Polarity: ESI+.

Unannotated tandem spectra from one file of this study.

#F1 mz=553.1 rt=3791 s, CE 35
mass  I(rel) %
355.3  23
395.4  25
420.4  57
425.8  23
434.4  100
475.4  30
484.5  16
489.7  28
508.4  40
541.1  39

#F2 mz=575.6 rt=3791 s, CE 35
mass  I(rel) %
345.3  55
460.7  27
515.4  26
557.3  38
558.3  39
559.3  30
563.5  45
566.3  100
567.2  27
575.9  23

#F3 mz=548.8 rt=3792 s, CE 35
mass  I(rel) %
478.6  23
488.6  24
504.1  31
530.4  100
531.4  62
532.3  27
533.6  24
536.9  30
539.4  68
540.3  41

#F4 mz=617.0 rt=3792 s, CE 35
mass  I(rel) %
447.4  63
572.4  37
598.4  44
599.4  100
601.8  94
604.0  52
605.0  85
607.0  60
607.9  24
608.5  53

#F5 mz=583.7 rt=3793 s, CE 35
mass  I(rel) %
369.3  25
565.3  26
566.4  35
567.2  19
568.0  18
571.3  100
572.6  19
573.7  99
574.7  99
575.7  17

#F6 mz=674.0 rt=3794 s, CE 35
mass  I(rel) %
595.5  8
611.2  12
615.7  13
629.1  18
654.0  23
656.0  8
658.3  46
660.9  100
662.6  65
665.1  50

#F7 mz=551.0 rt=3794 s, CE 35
mass  I(rel) %
507.6  8
531.2  14
532.5  10
533.4  12
534.6  15
535.4  14
537.4  12
538.4  91
540.3  100
541.7  97

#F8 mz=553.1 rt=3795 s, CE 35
mass  I(rel) %
395.2  32
420.4  67
425.8  56
434.2  100
434.9  36
475.4  63
489.9  35
508.5  77
534.4  20
535.4  21

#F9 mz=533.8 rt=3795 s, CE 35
mass  I(rel) %
478.1  29
489.6  55
514.5  44
515.2  63
516.3  60
518.4  93
521.0  100
522.7  76
524.3  69
525.1  62

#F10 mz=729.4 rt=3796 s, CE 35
mass  I(rel) %
288.2  37
572.6  35
620.9  26
710.3  28
711.4  28
712.5  44
714.2  71
717.2  100
717.9  30
720.0  27

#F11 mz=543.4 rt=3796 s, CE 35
mass  I(rel) %
170.9  16
325.3  8
353.3  14
450.3  6
459.4  6
467.2  8
475.2  5
480.9  100
526.1  12
531.9  64

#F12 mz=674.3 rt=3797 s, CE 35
mass  I(rel) %
595.3  16
628.9  23
653.7  14
654.5  18
656.6  14
658.2  46
660.4  27
661.1  91
662.7  88
665.2  100

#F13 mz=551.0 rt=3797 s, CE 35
mass  I(rel) %
507.5  16
509.5  13
530.0  11
531.1  17
532.8  20
535.0  18
538.3  94
539.4  14
540.5  95
541.7  100

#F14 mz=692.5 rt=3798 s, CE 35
mass  I(rel) %
262.2  28
522.4  63
540.3  33
575.2  30
583.8  50
609.4  93
674.8  44
675.5  36
680.4  100
683.3  59

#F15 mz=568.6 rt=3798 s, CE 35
mass  I(rel) %
448.5  16
457.3  14
475.5  9
490.3  9
499.4  6
503.4  6
504.0  6
550.4  6
556.3  100
559.6  5

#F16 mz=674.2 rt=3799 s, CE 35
mass  I(rel) %
615.7  17
628.6  18
653.7  15
654.5  12
658.2  26
658.8  18
660.9  100
662.3  31
662.9  46
665.2  69

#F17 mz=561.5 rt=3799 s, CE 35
mass  I(rel) %
447.1  14
518.1  19
541.5  10
543.6  13
545.5  27
546.9  11
548.8  14
549.6  100
551.2  63
552.0  19

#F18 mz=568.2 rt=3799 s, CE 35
mass  I(rel) %
448.4  24
475.4  15
550.3  14
551.1  12
552.1  11
553.0  19
555.0  10
556.2  100
557.1  17
558.5  19

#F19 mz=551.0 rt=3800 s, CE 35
mass  I(rel) %
508.0  11
531.1  10
533.0  16
533.8  10
534.9  29
538.4  100
539.9  25
540.7  85
541.8  88
543.2  14

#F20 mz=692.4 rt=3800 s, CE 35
mass  I(rel) %
262.3  34
522.5  50
540.4  33
557.4  31
575.4  32
583.8  49
609.6  100
674.9  51
675.5  27
680.5  95

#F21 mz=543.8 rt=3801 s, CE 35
mass  I(rel) %
171.0  13
325.3  9
353.2  14
420.5  5
450.2  7
467.3  7
475.1  6
481.0  100
526.1  15
531.9  57

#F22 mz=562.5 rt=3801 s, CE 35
mass  I(rel) %
434.6  19
448.2  20
448.9  39
541.4  40
549.4  26
550.1  100
551.0  32
551.6  34
552.2  52
553.2  51

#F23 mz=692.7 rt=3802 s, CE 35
mass  I(rel) %
262.1  36
375.3  27
522.4  68
540.4  42
557.3  33
575.6  24
583.8  54
609.5  100
675.2  60
680.5  98

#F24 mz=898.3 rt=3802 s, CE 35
mass  I(rel) %
777.6  49
778.5  36
832.3  35
853.9  19
877.5  67
879.9  22
880.7  24
882.5  31
883.4  40
886.5  100

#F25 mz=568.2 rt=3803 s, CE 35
mass  I(rel) %
448.5  14
457.3  14
475.5  8
490.4  10
499.5  7
503.7  9
550.3  9
551.6  6
556.3  100
557.6  9

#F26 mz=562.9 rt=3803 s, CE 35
mass  I(rel) %
434.8  51
448.7  100
499.5  45
504.7  46
549.9  65
550.7  89
551.7  53
552.4  71
553.5  59
554.1  46

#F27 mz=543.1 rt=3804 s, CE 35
mass  I(rel) %
170.9  12
325.2  9
353.3  16
467.3  10
480.6  100
499.7  9
524.7  11
525.9  14
531.7  73
533.6  9

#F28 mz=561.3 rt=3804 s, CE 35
mass  I(rel) %
447.0  30
540.7  15
541.7  16
543.6  21
545.4  57
546.7  25
549.0  86
549.6  100
550.8  79
551.5  59

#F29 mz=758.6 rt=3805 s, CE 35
mass  I(rel) %
467.3  32
475.4  38
485.2  46
516.4  29
573.5  38
629.9  31
665.3  72
673.4  100
677.5  35
741.1  51

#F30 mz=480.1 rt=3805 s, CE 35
mass  I(rel) %
389.9  12
407.7  13
434.9  14
435.9  24
461.4  15
462.3  18
467.7  15
468.5  17
469.9  100
471.0  26

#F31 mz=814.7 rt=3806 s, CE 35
mass  I(rel) %
353.2  10
468.4  11
572.7  13
603.5  21
629.7  61
686.0  20
686.6  20
729.8  100
797.4  50
805.9  20

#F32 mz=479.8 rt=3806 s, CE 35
mass  I(rel) %
389.8  14
407.1  11
407.8  9
434.8  14
435.9  17
461.3  16
462.3  14
463.7  17
467.4  18
469.7  100

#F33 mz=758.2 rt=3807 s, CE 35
mass  I(rel) %
475.5  40
573.5  37
665.4  48
673.4  100
677.5  34
739.5  39
740.5  68
741.2  32
745.9  33
748.6  81

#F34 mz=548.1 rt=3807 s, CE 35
mass  I(rel) %
483.1  35
489.8  49
529.6  48
530.6  78
533.1  66
534.4  56
536.2  77
537.7  76
538.7  100
539.5  64

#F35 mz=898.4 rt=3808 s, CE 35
mass  I(rel) %
777.6  46
778.5  71
832.2  62
854.3  35
877.6  45
880.7  54
882.6  39
883.4  40
886.1  100
886.8  65

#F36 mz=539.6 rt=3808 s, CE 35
mass  I(rel) %
495.1  37
495.9  38
497.0  32
520.8  41
523.3  34
524.4  52
527.2  51
529.1  59
529.9  100
530.6  59

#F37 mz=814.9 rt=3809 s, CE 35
mass  I(rel) %
572.7  33
603.6  32
613.3  38
629.7  77
686.2  53
729.6  80
730.2  100
741.7  34
797.8  67
806.2  44

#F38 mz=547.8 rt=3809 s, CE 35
mass  I(rel) %
492.0  39
504.2  35
529.1  71
530.3  100
531.5  73
534.1  35
536.1  81
537.5  56
538.4  58
539.2  46

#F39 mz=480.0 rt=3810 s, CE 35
mass  I(rel) %
407.7  5
435.8  5
461.1  3
462.2  3
463.7  15
467.9  12
469.2  4
469.8  100
471.1  7

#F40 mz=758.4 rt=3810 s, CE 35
mass  I(rel) %
467.4  25
475.3  38
485.3  41
565.4  31
573.4  41
629.9  28
665.5  100
673.5  87
677.7  25
741.1  47

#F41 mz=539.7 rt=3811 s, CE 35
mass  I(rel) %
481.0  38
495.9  45
521.3  43
522.5  67
523.4  29
524.3  79
527.0  100
528.2  40
529.0  49
530.4  100

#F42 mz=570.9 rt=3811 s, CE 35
mass  I(rel) %
510.3  19
511.1  16
527.5  15
549.8  31
550.9  23
555.0  82
555.9  76
558.8  89
560.7  100
561.6  14

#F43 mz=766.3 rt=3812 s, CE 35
mass  I(rel) %
551.2  28
637.0  31
680.8  53
722.8  31
747.8  98
748.7  41
750.5  27
754.0  100
756.3  52
757.0  41

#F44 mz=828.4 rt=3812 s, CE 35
mass  I(rel) %
475.4  54
578.5  40
606.4  38
624.6  72
641.5  71
661.6  78
755.5  45
756.2  36
810.7  36
811.5  100

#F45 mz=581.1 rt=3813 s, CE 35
mass  I(rel) %
538.4  36
562.5  33
563.5  48
564.6  80
565.3  31
568.9  100
569.8  38
570.6  87
571.4  71
572.5  35

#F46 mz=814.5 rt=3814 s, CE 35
mass  I(rel) %
475.3  42
499.5  53
578.5  40
596.5  67
613.6  67
661.5  58
741.8  100
772.6  49
797.5  59
805.9  65

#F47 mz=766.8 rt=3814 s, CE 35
mass  I(rel) %
353.3  20
467.2  25
468.3  22
485.4  33
524.6  35
581.7  58
638.1  33
681.5  100
682.1  28
749.2  39

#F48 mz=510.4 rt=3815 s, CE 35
mass  I(rel) %
452.9  16
469.4  18
492.4  55
493.5  20
494.5  17
498.0  21
498.8  13
500.3  24
501.3  100
502.1  49

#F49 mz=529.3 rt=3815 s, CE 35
mass  I(rel) %
399.8  23
508.5  22
509.5  35
512.5  34
514.2  25
516.3  22
516.9  27
517.6  100
518.9  65
519.6  49

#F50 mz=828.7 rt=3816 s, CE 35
mass  I(rel) %
475.4  38
578.4  36
606.5  26
624.5  57
641.5  41
661.5  53
755.8  57
810.4  25
811.4  100
819.9  30

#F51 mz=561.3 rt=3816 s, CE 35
mass  I(rel) %
516.5  20
519.5  13
540.7  30
541.9  21
545.6  47
546.4  33
548.9  32
549.5  59
550.2  33
551.3  100

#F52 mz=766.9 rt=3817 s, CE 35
mass  I(rel) %
467.4  20
468.3  18
485.3  26
524.4  25
581.4  35
638.2  30
681.6  100
693.5  20
749.0  34
751.4  19

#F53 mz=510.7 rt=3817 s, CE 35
mass  I(rel) %
356.2  9
467.0  11
492.4  11
493.3  10
494.5  12
495.2  13
498.6  21
500.6  100
501.5  72
502.5  15

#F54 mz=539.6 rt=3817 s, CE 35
mass  I(rel) %
519.5  24
521.4  29
522.3  36
523.4  58
524.2  28
527.2  47
528.4  60
529.4  100
530.2  50
531.2  49

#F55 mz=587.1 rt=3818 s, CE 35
mass  I(rel) %
375.2  28
456.9  85
543.3  29
544.4  40
569.6  41
570.7  31
574.8  73
575.6  63
577.6  100
578.4  36

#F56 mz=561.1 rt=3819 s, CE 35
mass  I(rel) %
501.4  11
516.7  12
518.3  13
519.3  11
540.6  19
541.6  20
545.2  56
546.4  31
549.5  100
551.0  88

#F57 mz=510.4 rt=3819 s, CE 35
mass  I(rel) %
466.2  26
492.3  53
493.0  37
495.0  26
496.0  21
498.0  21
498.9  29
501.1  100
501.9  50
510.4  28

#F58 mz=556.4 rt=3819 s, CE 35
mass  I(rel) %
512.9  21
538.3  53
539.2  32
540.1  36
541.3  28
543.9  58
544.7  100
545.5  40
546.6  54
548.0  34

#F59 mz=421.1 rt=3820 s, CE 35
mass  I(rel) %
227.2  27
330.8  44
332.0  24
347.2  22
348.4  26
377.1  22
403.2  44
406.8  29
411.7  100
412.7  36

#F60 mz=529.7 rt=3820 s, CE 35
mass  I(rel) %
447.0  23
448.1  29
510.3  20
513.4  23
515.6  27
516.7  20
517.5  62
518.9  21
519.6  100
520.6  22

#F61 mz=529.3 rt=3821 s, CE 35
mass  I(rel) %
509.7  35
512.1  34
513.2  33
514.0  28
514.9  24
517.2  66
517.9  31
519.1  100
519.8  31
520.4  34

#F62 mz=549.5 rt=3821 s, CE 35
mass  I(rel) %
227.1  16
395.5  24
414.3  24
420.0  36
428.5  80
475.4  40
483.3  26
484.0  46
508.6  100
537.3  49

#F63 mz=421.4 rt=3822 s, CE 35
mass  I(rel) %
307.4  25
331.6  80
341.0  26
348.1  15
349.7  16
402.9  31
404.2  31
411.8  15
412.5  100
421.0  18

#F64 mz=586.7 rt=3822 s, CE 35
mass  I(rel) %
456.8  24
516.8  25
568.6  55
569.5  25
570.4  100
574.3  62
575.4  55
576.2  52
577.1  77
578.0  71

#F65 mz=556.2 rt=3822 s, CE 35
mass  I(rel) %
513.6  11
537.8  6
538.5  8
540.3  10
541.0  7
543.5  6
544.1  12
544.7  100
546.0  21
546.8  12

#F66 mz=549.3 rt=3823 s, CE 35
mass  I(rel) %
395.5  25
414.2  21
419.6  31
428.5  80
475.5  33
483.4  22
484.1  33
508.6  100
536.9  28
537.5  28

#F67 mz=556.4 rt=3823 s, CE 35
mass  I(rel) %
414.3  4
511.9  4
513.5  9
538.4  9
540.3  11
543.9  5
544.7  100
545.8  12
546.4  10

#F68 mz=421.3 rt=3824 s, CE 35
mass  I(rel) %
330.9  47
331.9  100
348.3  32
349.5  58
377.0  40
403.2  58
404.2  35
412.2  85
412.9  84
421.0  37

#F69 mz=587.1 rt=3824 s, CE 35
mass  I(rel) %
457.0  26
476.5  27
526.7  27
529.0  28
569.1  31
574.5  74
575.4  64
576.2  43
577.7  100
578.5  42

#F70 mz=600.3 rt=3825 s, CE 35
mass  I(rel) %
556.6  31
582.0  75
582.9  38
584.5  74
585.4  40
587.5  65
588.3  71
590.0  100
590.9  67
591.7  39

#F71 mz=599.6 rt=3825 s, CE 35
mass  I(rel) %
555.2  35
556.5  20
581.3  47
582.4  38
584.4  42
587.4  100
588.5  59
589.8  62
590.6  31
599.2  22

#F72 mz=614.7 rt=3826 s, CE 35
mass  I(rel) %
540.7  92
596.3  82
597.4  55
598.7  79
599.7  52
602.1  59
602.8  45
604.0  44
604.9  100
606.0  86

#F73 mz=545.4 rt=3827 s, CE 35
mass  I(rel) %
288.2  100
289.1  14
421.1  12
475.6  26
476.2  24
525.5  15
527.5  39
531.4  13
533.7  12
536.4  51

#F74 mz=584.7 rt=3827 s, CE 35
mass  I(rel) %
439.1  17
520.5  19
541.2  33
543.3  17
566.3  29
567.1  36
568.2  39
572.7  43
574.9  100
576.1  58

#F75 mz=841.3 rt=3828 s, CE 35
mass  I(rel) %
516.4  13
759.3  13
768.0  20
768.7  21
776.9  15
777.5  10
795.7  11
823.0  83
823.6  97
826.3  100

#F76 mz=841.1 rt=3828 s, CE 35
mass  I(rel) %
516.5  13
759.5  15
767.9  31
768.6  13
776.8  23
777.6  12
823.0  100
823.6  86
825.3  11
826.2  83

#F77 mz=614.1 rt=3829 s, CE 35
mass  I(rel) %
499.5  23
540.5  44
595.4  61
596.4  100
597.4  33
598.7  32
601.9  58
603.9  19
604.6  84
605.5  32

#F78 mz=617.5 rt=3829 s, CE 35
mass  I(rel) %
553.7  36
555.6  38
574.3  63
599.3  100
601.3  35
602.3  44
604.6  97
605.6  50
607.9  88
608.9  54

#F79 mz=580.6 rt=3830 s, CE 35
mass  I(rel) %
537.6  43
562.3  27
563.2  28
564.2  88
565.0  33
568.2  100
569.0  66
570.0  85
570.9  58
571.7  25

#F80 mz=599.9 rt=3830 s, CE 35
mass  I(rel) %
528.1  24
557.3  31
581.3  45
582.2  45
583.5  71
587.7  100
588.5  20
589.3  41
590.5  54
591.2  60

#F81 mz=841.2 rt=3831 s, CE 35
mass  I(rel) %
516.5  9
759.4  7
767.9  20
768.6  11
776.9  11
777.6  7
822.5  8
823.4  100
825.9  41
826.6  18

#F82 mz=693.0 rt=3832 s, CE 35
mass  I(rel) %
262.1  33
375.3  35
522.3  61
540.5  33
583.9  58
609.5  100
675.2  79
680.6  75
683.4  36
684.1  47

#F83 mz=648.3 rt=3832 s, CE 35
mass  I(rel) %
587.4  27
605.5  52
629.5  29
630.4  100
631.9  48
632.8  52
635.9  82
636.9  41
638.6  82
639.6  48

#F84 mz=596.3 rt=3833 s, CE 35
mass  I(rel) %
551.5  31
553.6  40
578.0  40
578.6  100
579.4  40
580.5  71
584.0  38
584.9  43
586.0  34
587.0  98

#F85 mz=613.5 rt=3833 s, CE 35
mass  I(rel) %
540.3  63
570.8  34
595.3  65
596.5  100
597.6  35
598.4  39
601.3  54
602.4  45
603.4  23
604.3  78

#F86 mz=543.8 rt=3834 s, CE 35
mass  I(rel) %
386.7  27
395.4  30
406.5  62
412.0  51
420.3  100
421.0  33
475.7  91
484.4  84
499.6  63
532.0  39

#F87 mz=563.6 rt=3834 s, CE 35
mass  I(rel) %
449.5  41
499.7  50
504.9  52
520.0  33
545.5  35
547.5  44
551.5  100
552.3  25
553.3  81
554.4  40

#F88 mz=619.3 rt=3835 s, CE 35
mass  I(rel) %
555.3  26
599.4  27
600.5  30
601.4  74
602.6  67
603.6  36
604.6  45
607.0  100
608.0  28
609.5  43

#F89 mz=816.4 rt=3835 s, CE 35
mass  I(rel) %
596.4  31
597.5  37
598.6  22
613.4  28
614.5  30
734.1  23
742.8  49
798.8  32
806.9  100
807.7  23

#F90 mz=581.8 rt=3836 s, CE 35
mass  I(rel) %
562.9  18
563.7  26
564.4  26
565.5  63
569.4  100
570.6  40
571.4  39
572.1  30
572.8  36
573.6  21

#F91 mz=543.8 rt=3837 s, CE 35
mass  I(rel) %
227.2  19
355.5  18
395.6  27
406.6  44
411.9  28
420.6  100
475.6  63
484.6  65
499.7  54
532.1  26

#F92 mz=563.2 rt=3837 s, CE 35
mass  I(rel) %
335.5  36
336.4  36
448.7  57
475.4  48
499.3  40
500.0  56
504.7  44
550.8  100
551.6  43
552.6  64

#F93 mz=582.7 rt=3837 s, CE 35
mass  I(rel) %
539.8  28
564.2  41
565.5  71
566.4  22
567.2  47
568.3  23
570.1  72
571.0  66
572.0  35
573.3  100

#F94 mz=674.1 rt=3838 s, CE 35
mass  I(rel) %
561.2  38
598.3  39
655.9  69
658.0  41
658.8  41
660.9  100
662.1  86
662.9  39
664.9  50
665.6  54

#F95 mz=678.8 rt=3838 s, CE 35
mass  I(rel) %
613.4  29
618.6  28
636.0  43
660.4  100
661.5  44
662.6  40
663.5  46
666.6  74
669.1  57
669.9  29

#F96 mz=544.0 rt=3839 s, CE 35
mass  I(rel) %
227.1  18
355.4  18
395.4  22
406.6  43
412.1  32
420.5  100
475.6  63
484.6  74
499.5  34
500.2  25

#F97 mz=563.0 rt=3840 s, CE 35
mass  I(rel) %
335.5  28
411.2  27
449.2  41
499.7  58
504.2  39
547.3  31
550.5  79
551.3  55
552.3  100
553.2  28

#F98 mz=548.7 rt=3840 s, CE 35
mass  I(rel) %
503.9  35
508.5  35
530.6  44
531.4  56
532.5  46
533.7  43
536.5  73
538.3  89
539.1  100
539.9  49

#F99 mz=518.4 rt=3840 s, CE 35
mass  I(rel) %
460.9  24
474.4  21
475.4  17
500.3  100
501.4  67
502.5  19
503.5  30
505.8  28
508.8  67
509.5  53

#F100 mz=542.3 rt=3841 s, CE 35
mass  I(rel) %
465.4  50
498.4  38
524.0  83
525.2  58
525.8  46
526.8  88
528.2  59
529.9  50
531.6  88
533.0  100

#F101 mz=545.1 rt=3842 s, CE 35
mass  I(rel) %
288.1  59
387.3  33
396.6  49
421.1  100
421.9  93
476.7  36
485.7  54
500.6  28
501.4  38
533.0  61

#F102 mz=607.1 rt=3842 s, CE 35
mass  I(rel) %
562.1  31
564.1  38
589.4  62
590.5  64
591.6  32
594.6  100
596.0  45
597.1  60
598.4  44
601.2  27

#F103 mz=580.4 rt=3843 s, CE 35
mass  I(rel) %
537.5  20
562.2  23
563.4  23
564.0  33
564.8  39
568.0  100
568.9  30
569.8  72
570.5  39
571.5  13

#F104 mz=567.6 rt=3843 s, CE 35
mass  I(rel) %
502.7  18
524.0  42
547.3  18
549.4  64
550.6  56
551.4  44
555.3  79
557.1  100
558.1  38
559.0  27

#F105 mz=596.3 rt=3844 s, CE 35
mass  I(rel) %
483.3  36
551.6  44
577.8  43
578.5  100
579.8  67
583.8  65
584.6  41
585.6  46
586.8  65
587.6  51

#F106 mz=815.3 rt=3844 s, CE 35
mass  I(rel) %
475.4  30
499.5  34
578.4  32
596.6  52
613.4  62
661.5  45
742.2  26
797.0  26
797.7  27
805.9  100

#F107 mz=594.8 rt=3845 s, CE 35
mass  I(rel) %
533.3  26
550.5  22
576.3  57
577.4  59
578.5  80
579.8  39
582.3  79
583.3  60
585.0  46
585.9  100

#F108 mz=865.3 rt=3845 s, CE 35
mass  I(rel) %
736.0  21
791.5  37
801.2  22
846.7  100
847.5  30
849.3  48
850.2  21
852.9  42
855.4  89
856.1  70

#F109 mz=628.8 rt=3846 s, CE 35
mass  I(rel) %
514.4  18
548.3  22
564.0  36
608.8  33
610.4  66
611.2  43
613.3  59
616.5  100
617.6  18
618.9  63

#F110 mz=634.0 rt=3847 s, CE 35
mass  I(rel) %
589.7  55
615.5  100
616.5  90
617.4  43
618.5  49
620.3  31
621.4  89
622.3  63
624.4  81
625.4  31

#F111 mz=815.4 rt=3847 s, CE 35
mass  I(rel) %
475.5  45
499.5  51
578.4  49
596.5  91
613.4  81
661.4  50
772.6  39
797.1  49
805.6  100
806.4  86

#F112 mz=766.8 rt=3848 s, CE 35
mass  I(rel) %
467.3  17
468.3  19
485.4  27
524.6  30
581.4  34
582.1  17
638.1  28
681.7  100
693.5  20
748.9  33

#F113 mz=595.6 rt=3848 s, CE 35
mass  I(rel) %
533.6  19
552.9  21
577.2  100
578.5  44
579.3  33
583.2  61
583.9  38
585.2  49
586.1  59
586.8  21

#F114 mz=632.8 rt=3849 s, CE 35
mass  I(rel) %
475.1  100
588.5  25
589.9  57
614.3  56
615.3  52
616.7  59
620.3  82
621.3  26
623.5  65
626.3  20

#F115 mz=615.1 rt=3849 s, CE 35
mass  I(rel) %
536.3  20
548.7  25
551.0  63
596.6  69
597.4  100
598.7  75
602.5  65
604.6  51
605.6  79
606.5  22

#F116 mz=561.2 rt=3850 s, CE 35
mass  I(rel) %
502.2  15
516.4  18
519.6  20
540.5  25
541.5  27
545.4  55
546.6  55
549.3  69
549.9  47
551.2  100

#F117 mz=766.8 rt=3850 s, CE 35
mass  I(rel) %
467.3  26
468.3  27
485.3  32
524.4  32
581.6  59
638.1  39
681.4  100
682.1  35
693.5  24
748.9  36

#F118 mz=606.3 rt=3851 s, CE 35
mass  I(rel) %
548.7  26
562.4  48
588.5  66
589.8  51
590.7  47
593.2  24
594.4  100
596.4  87
597.5  43
606.1  23
